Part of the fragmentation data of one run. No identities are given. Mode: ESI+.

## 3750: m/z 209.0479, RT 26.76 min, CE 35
| m/z | relative abundance |
| --- | --- |
| 193.000 | 100 |
| 207.120 | 14 |
| 191.164 | 5 |
| 195.094 | 2 |

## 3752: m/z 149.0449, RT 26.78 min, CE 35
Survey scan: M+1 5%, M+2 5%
| m/z | relative abundance |
| --- | --- |
| 133.053 | 100 |
| 134.061 | 15 |
| 108.925 | 11 |
| 129.961 | 4 |
| 107.106 | 3 |
| 105.976 | 2 |
| 131.007 | 2 |

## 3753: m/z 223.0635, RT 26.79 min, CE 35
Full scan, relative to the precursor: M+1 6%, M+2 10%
| m/z | relative abundance |
| --- | --- |
| 209.046 | 100 |
| 211.075 | 10 |
| 184.010 | 5 |
| 207.079 | 3 |

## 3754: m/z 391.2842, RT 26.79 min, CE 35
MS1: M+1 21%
| m/z | relative abundance |
| --- | --- |
| 149.010 | 100 |
| 279.018 | 40 |
| 167.104 | 24 |
| 372.822 | 5 |
| 278.345 | 4 |
| 349.931 | 3 |
| 327.959 | 3 |
| 345.955 | 3 |
| 112.942 | 2 |
| 341.067 | 2 |

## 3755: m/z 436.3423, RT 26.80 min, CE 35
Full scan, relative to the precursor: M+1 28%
| m/z | relative abundance |
| --- | --- |
| 390.948 | 100 |
| 355.306 | 8 |
| 373.027 | 5 |
| 418.280 | 4 |
| 427.280 | 3 |
| 419.084 | 3 |
| 171.003 | 2 |

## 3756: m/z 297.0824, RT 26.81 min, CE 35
| m/z | relative abundance |
| --- | --- |
| 281.038 | 100 |
| 279.143 | 12 |
| 251.055 | 2 |

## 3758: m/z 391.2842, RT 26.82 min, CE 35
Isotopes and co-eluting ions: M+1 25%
| m/z | relative abundance |
| --- | --- |
| 149.091 | 100 |
| 279.051 | 39 |
| 167.055 | 23 |
| 327.041 | 11 |
| 259.886 | 7 |
| 373.231 | 6 |
| 345.059 | 6 |
| 372.031 | 6 |
| 349.884 | 6 |
| 150.019 | 5 |
| 374.252 | 5 |
| 328.108 | 5 |
| 329.105 | 4 |
| 298.184 | 4 |
| 308.995 | 3 |
| 346.271 | 3 |
| 347.207 | 3 |
| 326.345 | 2 |
| 299.128 | 2 |
| 350.789 | 2 |

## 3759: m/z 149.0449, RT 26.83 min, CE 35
| m/z | relative abundance |
| --- | --- |
| 133.038 | 100 |
| 121.133 | 5 |
| 131.155 | 2 |

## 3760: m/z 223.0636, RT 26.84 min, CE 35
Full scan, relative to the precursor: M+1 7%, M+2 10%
| m/z | relative abundance |
| --- | --- |
| 209.086 | 100 |
| 211.075 | 11 |
| 184.053 | 6 |
| 207.073 | 4 |

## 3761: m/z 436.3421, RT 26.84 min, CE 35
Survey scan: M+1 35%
| m/z | relative abundance |
| --- | --- |
| 391.072 | 100 |
| 355.162 | 13 |
| 390.143 | 7 |
| 418.272 | 7 |
| 373.025 | 5 |
| 149.029 | 5 |
| 278.920 | 4 |
| 394.872 | 4 |
| 400.161 | 2 |

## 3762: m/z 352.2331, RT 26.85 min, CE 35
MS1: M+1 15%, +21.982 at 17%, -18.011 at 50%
| m/z | relative abundance |
| --- | --- |
| 289.008 | 100 |
| 334.161 | 81 |
| 311.118 | 34 |
| 113.148 | 12 |
| 307.283 | 11 |
| 111.133 | 10 |
| 311.873 | 9 |
| 288.188 | 9 |
| 334.950 | 8 |
| 230.971 | 8 |
| 179.183 | 7 |
| 131.107 | 7 |
| 255.189 | 7 |
| 155.201 | 6 |
| 181.011 | 6 |
| 305.848 | 5 |
| 322.117 | 5 |
| 295.073 | 4 |
| 328.937 | 4 |
| 232.063 | 4 |
| 282.103 | 4 |
| 199.140 | 4 |

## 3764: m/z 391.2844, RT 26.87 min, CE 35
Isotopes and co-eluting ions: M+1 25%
| m/z | relative abundance |
| --- | --- |
| 149.068 | 100 |
| 278.912 | 31 |
| 166.962 | 21 |
| 326.977 | 15 |
| 344.952 | 6 |
| 259.742 | 5 |
| 347.082 | 5 |
| 371.946 | 5 |
| 372.973 | 4 |
| 329.078 | 4 |
| 373.836 | 4 |
| 309.200 | 4 |
| 328.040 | 4 |
| 349.141 | 3 |
| 345.998 | 3 |
| 351.046 | 3 |
| 298.364 | 3 |
| 299.205 | 3 |
| 350.014 | 2 |
| 150.050 | 2 |

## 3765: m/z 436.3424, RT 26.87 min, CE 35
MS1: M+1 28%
| m/z | relative abundance |
| --- | --- |
| 391.167 | 100 |
| 390.409 | 24 |
| 355.264 | 11 |
| 417.932 | 6 |
| 373.223 | 5 |
| 394.805 | 3 |
| 418.804 | 3 |

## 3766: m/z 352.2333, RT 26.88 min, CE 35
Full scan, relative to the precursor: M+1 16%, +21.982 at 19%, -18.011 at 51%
| m/z | relative abundance |
| --- | --- |
| 288.840 | 100 |
| 334.176 | 86 |
| 311.302 | 52 |
| 306.792 | 35 |
| 113.088 | 20 |
| 335.049 | 16 |
| 123.046 | 15 |
| 348.021 | 14 |
| 254.978 | 11 |
| 141.116 | 10 |
| 279.134 | 10 |
| 271.307 | 9 |
| 316.263 | 9 |
| 309.717 | 8 |
| 177.063 | 7 |
| 205.234 | 7 |
| 155.084 | 7 |
| 328.723 | 7 |
| 250.275 | 6 |
| 217.144 | 5 |
| 278.122 | 5 |
| 137.121 | 5 |

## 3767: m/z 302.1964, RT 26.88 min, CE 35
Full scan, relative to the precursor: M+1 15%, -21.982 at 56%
| m/z | relative abundance |
| --- | --- |
| 260.870 | 100 |
| 278.772 | 29 |
| 284.229 | 11 |
| 257.200 | 8 |
| 285.014 | 7 |
| 238.759 | 6 |
| 259.793 | 5 |
| 294.216 | 3 |
| 175.111 | 2 |
| 266.073 | 2 |

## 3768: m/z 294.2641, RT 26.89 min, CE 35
| m/z | relative abundance |
| --- | --- |
| 249.137 | 100 |
| 276.064 | 12 |
| 253.009 | 3 |
| 285.236 | 2 |

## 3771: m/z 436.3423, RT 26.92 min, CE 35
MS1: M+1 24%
| m/z | relative abundance |
| --- | --- |
| 391.152 | 100 |
| 355.204 | 18 |
| 390.423 | 18 |
| 373.124 | 13 |
| 418.397 | 4 |

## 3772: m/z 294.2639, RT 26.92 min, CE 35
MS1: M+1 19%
| m/z | relative abundance |
| --- | --- |
| 249.088 | 100 |
| 230.762 | 12 |
| 276.085 | 11 |
| 277.110 | 4 |
| 252.977 | 4 |
| 253.969 | 3 |
| 123.069 | 3 |
| 101.138 | 2 |

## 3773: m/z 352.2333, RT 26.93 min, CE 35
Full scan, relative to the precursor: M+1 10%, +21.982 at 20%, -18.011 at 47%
| m/z | relative abundance |
| --- | --- |
| 288.903 | 100 |
| 334.071 | 87 |
| 307.131 | 45 |
| 311.009 | 34 |
| 335.214 | 24 |
| 287.930 | 24 |
| 131.135 | 23 |
| 113.017 | 21 |
| 115.023 | 21 |
| 123.074 | 17 |
| 220.976 | 11 |
| 292.967 | 11 |
| 179.102 | 8 |
| 314.270 | 7 |
| 127.087 | 6 |
| 337.216 | 5 |
| 239.909 | 5 |
| 159.172 | 5 |
| 310.054 | 5 |
| 141.124 | 5 |
| 163.196 | 4 |
| 312.180 | 4 |

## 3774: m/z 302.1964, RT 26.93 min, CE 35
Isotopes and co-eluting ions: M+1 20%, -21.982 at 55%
| m/z | relative abundance |
| --- | --- |
| 260.892 | 100 |
| 239.050 | 34 |
| 257.018 | 14 |
| 285.225 | 13 |
| 284.086 | 12 |
| 279.307 | 5 |
| 240.242 | 4 |
| 290.323 | 3 |
| 177.059 | 3 |

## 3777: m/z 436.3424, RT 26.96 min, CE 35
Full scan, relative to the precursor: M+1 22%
| m/z | relative abundance |
| --- | --- |
| 391.123 | 100 |
| 390.483 | 24 |
| 355.143 | 18 |
| 373.005 | 12 |
| 418.097 | 9 |
| 394.907 | 3 |
| 418.967 | 2 |
| 148.932 | 2 |
| 408.126 | 2 |

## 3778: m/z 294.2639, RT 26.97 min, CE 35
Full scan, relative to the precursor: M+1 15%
| m/z | relative abundance |
| --- | --- |
| 249.039 | 100 |
| 276.172 | 7 |
| 231.198 | 4 |
| 253.054 | 3 |
| 277.067 | 2 |

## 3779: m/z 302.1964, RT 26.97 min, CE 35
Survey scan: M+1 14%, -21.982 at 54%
| m/z | relative abundance |
| --- | --- |
| 260.958 | 100 |
| 257.144 | 69 |
| 278.742 | 39 |
| 239.064 | 29 |
| 260.236 | 28 |
| 284.143 | 26 |
| 285.151 | 13 |
| 169.175 | 9 |
| 240.110 | 8 |
| 243.212 | 6 |
| 181.229 | 5 |
| 257.888 | 5 |
| 221.083 | 4 |
| 199.181 | 4 |
| 169.986 | 4 |
| 293.256 | 3 |
| 267.065 | 3 |
| 213.257 | 2 |

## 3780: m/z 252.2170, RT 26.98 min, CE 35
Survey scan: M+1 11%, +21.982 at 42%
| m/z | relative abundance |
| --- | --- |
| 207.095 | 100 |
| 211.099 | 33 |
| 234.118 | 14 |
| 228.883 | 13 |
| 236.054 | 8 |
| 206.071 | 6 |
| 235.216 | 6 |
| 210.102 | 5 |
| 237.069 | 5 |

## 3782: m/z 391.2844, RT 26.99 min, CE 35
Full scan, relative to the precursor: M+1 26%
| m/z | relative abundance |
| --- | --- |
| 149.032 | 100 |
| 278.955 | 37 |
| 167.079 | 26 |
| 326.983 | 15 |
| 373.221 | 7 |
| 345.061 | 7 |
| 372.122 | 6 |
| 150.073 | 5 |
| 280.118 | 5 |
| 309.218 | 5 |
| 259.853 | 5 |
| 348.928 | 4 |
| 329.062 | 3 |
| 347.080 | 3 |
| 328.041 | 3 |
| 346.120 | 3 |
| 355.388 | 2 |
| 299.062 | 2 |
| 349.853 | 2 |

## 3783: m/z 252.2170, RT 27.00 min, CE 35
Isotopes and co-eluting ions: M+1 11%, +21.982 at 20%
| m/z | relative abundance |
| --- | --- |
| 207.153 | 100 |
| 210.983 | 16 |
| 234.154 | 6 |
| 229.115 | 3 |

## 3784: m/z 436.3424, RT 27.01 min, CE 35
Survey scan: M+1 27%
| m/z | relative abundance |
| --- | --- |
| 391.009 | 100 |
| 355.122 | 18 |
| 373.106 | 9 |
| 418.334 | 9 |
| 390.334 | 8 |
| 372.440 | 4 |
| 394.866 | 3 |
| 265.263 | 2 |

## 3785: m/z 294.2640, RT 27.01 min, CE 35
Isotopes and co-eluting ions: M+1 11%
| m/z | relative abundance |
| --- | --- |
| 249.224 | 100 |
| 276.218 | 13 |
| 230.885 | 11 |
| 253.089 | 5 |
| 277.113 | 4 |
| 173.003 | 2 |
| 253.961 | 2 |
| 279.173 | 2 |
| 237.243 | 2 |

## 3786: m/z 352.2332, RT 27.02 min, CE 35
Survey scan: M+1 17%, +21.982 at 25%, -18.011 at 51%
| m/z | relative abundance |
| --- | --- |
| 288.945 | 100 |
| 334.265 | 89 |
| 311.078 | 56 |
| 307.019 | 28 |
| 288.149 | 14 |
| 328.842 | 13 |
| 131.129 | 12 |
| 122.908 | 11 |
| 295.198 | 11 |
| 111.023 | 8 |
| 324.216 | 7 |
| 125.054 | 7 |
| 316.136 | 6 |
| 335.304 | 6 |
| 176.891 | 6 |
| 294.106 | 6 |
| 291.104 | 5 |
| 183.181 | 5 |
| 201.070 | 5 |
| 223.255 | 4 |
| 277.792 | 4 |
| 144.969 | 4 |

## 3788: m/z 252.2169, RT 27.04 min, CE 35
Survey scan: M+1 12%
| m/z | relative abundance |
| --- | --- |
| 207.146 | 100 |
| 208.143 | 8 |
| 235.069 | 7 |
| 233.126 | 6 |
| 211.068 | 3 |
| 175.113 | 3 |
| 117.098 | 3 |

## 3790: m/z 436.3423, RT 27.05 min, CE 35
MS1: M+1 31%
| m/z | relative abundance |
| --- | --- |
| 390.978 | 100 |
| 355.211 | 24 |
| 390.332 | 18 |
| 373.029 | 10 |
| 417.827 | 8 |
| 394.871 | 4 |
| 418.446 | 4 |
| 400.190 | 3 |
| 149.062 | 3 |
| 337.007 | 2 |

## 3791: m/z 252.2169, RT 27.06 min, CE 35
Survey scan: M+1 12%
| m/z | relative abundance |
| --- | --- |
| 208.070 | 100 |
| 235.121 | 30 |
| 207.081 | 20 |
| 217.226 | 5 |
| 211.184 | 4 |
| 238.221 | 4 |
| 212.118 | 3 |
| 225.165 | 2 |
| 115.148 | 2 |

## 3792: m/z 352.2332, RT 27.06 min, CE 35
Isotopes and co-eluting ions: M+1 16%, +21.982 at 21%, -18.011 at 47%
| m/z | relative abundance |
| --- | --- |
| 288.872 | 100 |
| 334.232 | 82 |
| 311.196 | 53 |
| 306.926 | 41 |
| 113.022 | 32 |
| 288.205 | 28 |
| 125.063 | 19 |
| 335.347 | 15 |
| 115.070 | 14 |
| 111.027 | 12 |
| 316.160 | 11 |
| 155.135 | 11 |
| 214.084 | 9 |
| 179.187 | 8 |
| 225.020 | 8 |
| 323.278 | 8 |
| 337.035 | 8 |
| 250.852 | 8 |
| 137.034 | 8 |
| 123.050 | 6 |
| 328.888 | 6 |
| 318.876 | 6 |

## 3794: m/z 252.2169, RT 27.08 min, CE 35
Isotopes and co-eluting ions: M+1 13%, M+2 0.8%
| m/z | relative abundance |
| --- | --- |
| 207.080 | 100 |
| 208.220 | 8 |
| 235.091 | 3 |

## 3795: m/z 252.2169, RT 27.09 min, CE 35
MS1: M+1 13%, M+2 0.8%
| m/z | relative abundance |
| --- | --- |
| 208.101 | 100 |
| 207.127 | 28 |
| 235.221 | 17 |
| 217.113 | 3 |
| 210.993 | 3 |
| 212.061 | 3 |

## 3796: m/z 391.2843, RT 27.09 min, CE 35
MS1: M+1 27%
| m/z | relative abundance |
| --- | --- |
| 149.086 | 100 |
| 279.131 | 27 |
| 166.970 | 20 |
| 349.914 | 6 |
| 373.080 | 3 |
| 328.003 | 2 |

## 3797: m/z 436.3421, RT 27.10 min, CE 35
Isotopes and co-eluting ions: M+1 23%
| m/z | relative abundance |
| --- | --- |
| 390.988 | 100 |
| 355.284 | 16 |
| 417.725 | 4 |
| 373.332 | 4 |
| 376.285 | 2 |

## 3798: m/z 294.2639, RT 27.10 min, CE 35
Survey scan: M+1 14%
| m/z | relative abundance |
| --- | --- |
| 249.255 | 100 |
| 276.000 | 11 |
| 231.117 | 10 |
| 277.060 | 4 |
| 101.064 | 4 |
| 114.927 | 3 |
| 279.079 | 3 |
| 253.086 | 3 |
| 220.982 | 2 |
| 250.307 | 2 |

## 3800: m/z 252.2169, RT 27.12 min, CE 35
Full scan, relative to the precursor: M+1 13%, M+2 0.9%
| m/z | relative abundance |
| --- | --- |
| 207.097 | 100 |
| 208.198 | 8 |

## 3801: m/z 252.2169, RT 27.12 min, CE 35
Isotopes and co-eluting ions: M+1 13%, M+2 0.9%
| m/z | relative abundance |
| --- | --- |
| 208.148 | 100 |
| 235.141 | 13 |
| 211.178 | 2 |

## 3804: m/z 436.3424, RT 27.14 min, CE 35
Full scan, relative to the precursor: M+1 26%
| m/z | relative abundance |
| --- | --- |
| 390.910 | 100 |
| 355.123 | 16 |
| 372.950 | 9 |
| 418.247 | 7 |
| 391.844 | 3 |
| 394.939 | 3 |
| 337.238 | 2 |

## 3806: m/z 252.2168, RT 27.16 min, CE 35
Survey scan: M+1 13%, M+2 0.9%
| m/z | relative abundance |
| --- | --- |
| 207.102 | 100 |
| 208.156 | 8 |

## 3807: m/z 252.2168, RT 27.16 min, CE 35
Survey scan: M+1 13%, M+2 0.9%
| m/z | relative abundance |
| --- | --- |
| 208.178 | 100 |
| 207.202 | 29 |
| 235.144 | 15 |
| 212.025 | 3 |
| 217.253 | 2 |

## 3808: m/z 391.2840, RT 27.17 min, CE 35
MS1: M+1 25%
| m/z | relative abundance |
| --- | --- |
| 149.007 | 100 |
| 278.972 | 40 |
| 167.100 | 22 |
| 373.174 | 5 |
| 349.895 | 4 |
| 345.789 | 3 |
| 382.067 | 3 |

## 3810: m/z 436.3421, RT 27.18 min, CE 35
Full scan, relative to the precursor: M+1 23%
| m/z | relative abundance |
| --- | --- |
| 391.053 | 100 |
| 372.986 | 21 |
| 390.447 | 21 |
| 355.105 | 19 |
| 418.106 | 8 |
| 279.112 | 3 |
| 419.222 | 2 |
| 413.666 | 2 |
| 265.161 | 2 |

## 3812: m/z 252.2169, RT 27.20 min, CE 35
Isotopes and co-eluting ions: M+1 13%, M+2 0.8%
| m/z | relative abundance |
| --- | --- |
| 207.096 | 100 |
| 208.211 | 7 |
| 235.042 | 2 |

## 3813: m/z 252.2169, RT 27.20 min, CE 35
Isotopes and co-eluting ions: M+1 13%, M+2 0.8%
| m/z | relative abundance |
| --- | --- |
| 208.145 | 100 |
| 207.208 | 31 |
| 235.192 | 19 |
| 217.207 | 6 |
| 197.150 | 5 |
| 195.089 | 5 |
| 189.237 | 2 |
| 175.071 | 2 |
| 237.018 | 2 |

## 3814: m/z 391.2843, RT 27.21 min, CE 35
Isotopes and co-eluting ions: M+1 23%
| m/z | relative abundance |
| --- | --- |
| 149.079 | 100 |
| 279.084 | 39 |
| 166.989 | 22 |
| 328.090 | 3 |
| 349.895 | 3 |

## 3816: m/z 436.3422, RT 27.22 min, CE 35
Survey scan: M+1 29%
| m/z | relative abundance |
| --- | --- |
| 391.119 | 100 |
| 355.147 | 23 |
| 390.391 | 13 |
| 373.095 | 11 |
| 417.961 | 7 |
| 394.690 | 2 |
| 260.846 | 2 |
| 387.112 | 2 |

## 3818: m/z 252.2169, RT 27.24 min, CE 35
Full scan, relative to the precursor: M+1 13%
| m/z | relative abundance |
| --- | --- |
| 207.132 | 100 |
| 208.145 | 7 |
| 235.101 | 4 |
| 233.164 | 3 |

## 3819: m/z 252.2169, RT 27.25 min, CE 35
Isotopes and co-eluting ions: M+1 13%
| m/z | relative abundance |
| --- | --- |
| 208.149 | 100 |
| 207.125 | 40 |
| 235.268 | 39 |
| 217.167 | 7 |
| 197.109 | 6 |
| 191.218 | 5 |
| 212.217 | 4 |
| 175.192 | 4 |
| 210.248 | 4 |
| 176.963 | 3 |
| 193.122 | 3 |
| 237.166 | 3 |
| 239.187 | 2 |
| 170.036 | 2 |
| 173.032 | 2 |

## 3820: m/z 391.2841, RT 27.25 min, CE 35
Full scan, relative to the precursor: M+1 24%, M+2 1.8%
| m/z | relative abundance |
| --- | --- |
| 149.085 | 100 |
| 278.940 | 38 |
| 167.086 | 25 |
| 345.226 | 4 |
| 261.156 | 3 |
| 328.141 | 3 |
| 372.788 | 3 |
| 377.233 | 2 |
| 349.850 | 2 |

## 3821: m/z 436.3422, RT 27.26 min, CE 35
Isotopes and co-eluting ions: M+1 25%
| m/z | relative abundance |
| --- | --- |
| 390.993 | 100 |
| 355.242 | 11 |
| 418.326 | 4 |
| 373.352 | 3 |

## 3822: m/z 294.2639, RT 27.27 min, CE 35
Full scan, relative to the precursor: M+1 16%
| m/z | relative abundance |
| --- | --- |
| 249.004 | 100 |
| 230.942 | 9 |
| 276.105 | 7 |
| 252.940 | 6 |
| 277.031 | 3 |
| 101.042 | 2 |
| 123.132 | 2 |

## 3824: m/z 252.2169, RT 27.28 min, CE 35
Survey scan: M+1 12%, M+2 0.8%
| m/z | relative abundance |
| --- | --- |
| 207.124 | 100 |
| 235.047 | 9 |
| 208.212 | 7 |
| 233.156 | 7 |
| 211.127 | 4 |
| 210.085 | 3 |
| 175.021 | 3 |
| 234.090 | 3 |
| 209.152 | 2 |
| 117.071 | 2 |

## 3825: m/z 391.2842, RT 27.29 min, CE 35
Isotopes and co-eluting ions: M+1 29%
| m/z | relative abundance |
| --- | --- |
| 148.982 | 100 |
| 279.009 | 41 |
| 167.068 | 20 |
| 260.179 | 9 |
| 373.053 | 5 |
| 260.843 | 5 |
| 328.295 | 4 |
| 278.324 | 2 |
| 349.703 | 2 |
| 346.424 | 2 |

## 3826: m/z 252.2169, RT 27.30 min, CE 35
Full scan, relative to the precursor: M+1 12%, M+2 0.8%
| m/z | relative abundance |
| --- | --- |
| 208.117 | 100 |
| 235.126 | 68 |
| 210.938 | 27 |
| 217.192 | 18 |
| 212.040 | 15 |
| 195.213 | 12 |
| 237.022 | 9 |
| 174.987 | 9 |
| 225.019 | 4 |
| 177.109 | 4 |
| 133.111 | 4 |
| 173.126 | 4 |
| 240.792 | 3 |
| 115.050 | 3 |
| 189.120 | 3 |
| 147.150 | 3 |
| 193.017 | 2 |
| 82.942 | 2 |
| 179.226 | 2 |
| 238.115 | 2 |
| 209.150 | 2 |
| 169.175 | 2 |

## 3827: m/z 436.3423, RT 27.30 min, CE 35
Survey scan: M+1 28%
| m/z | relative abundance |
| --- | --- |
| 390.951 | 100 |
| 372.982 | 13 |
| 355.199 | 11 |
| 395.096 | 5 |
| 418.081 | 4 |
| 299.210 | 4 |
| 149.166 | 2 |

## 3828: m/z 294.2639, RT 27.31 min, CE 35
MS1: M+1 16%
| m/z | relative abundance |
| --- | --- |
| 249.038 | 100 |
| 276.026 | 12 |
| 230.931 | 10 |
| 252.992 | 9 |
| 253.872 | 4 |
| 173.202 | 3 |
| 229.973 | 3 |
| 121.102 | 3 |
| 181.177 | 3 |
| 221.102 | 2 |

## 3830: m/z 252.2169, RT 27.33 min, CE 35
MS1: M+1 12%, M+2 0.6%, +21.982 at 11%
| m/z | relative abundance |
| --- | --- |
| 207.056 | 100 |
| 235.170 | 11 |
| 233.094 | 8 |
| 208.169 | 8 |
| 211.044 | 5 |
| 117.098 | 5 |
| 234.114 | 3 |
| 210.035 | 3 |
| 175.174 | 3 |
| 209.128 | 2 |
| 193.131 | 2 |

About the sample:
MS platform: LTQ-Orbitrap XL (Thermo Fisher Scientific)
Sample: a blank or control run
Study: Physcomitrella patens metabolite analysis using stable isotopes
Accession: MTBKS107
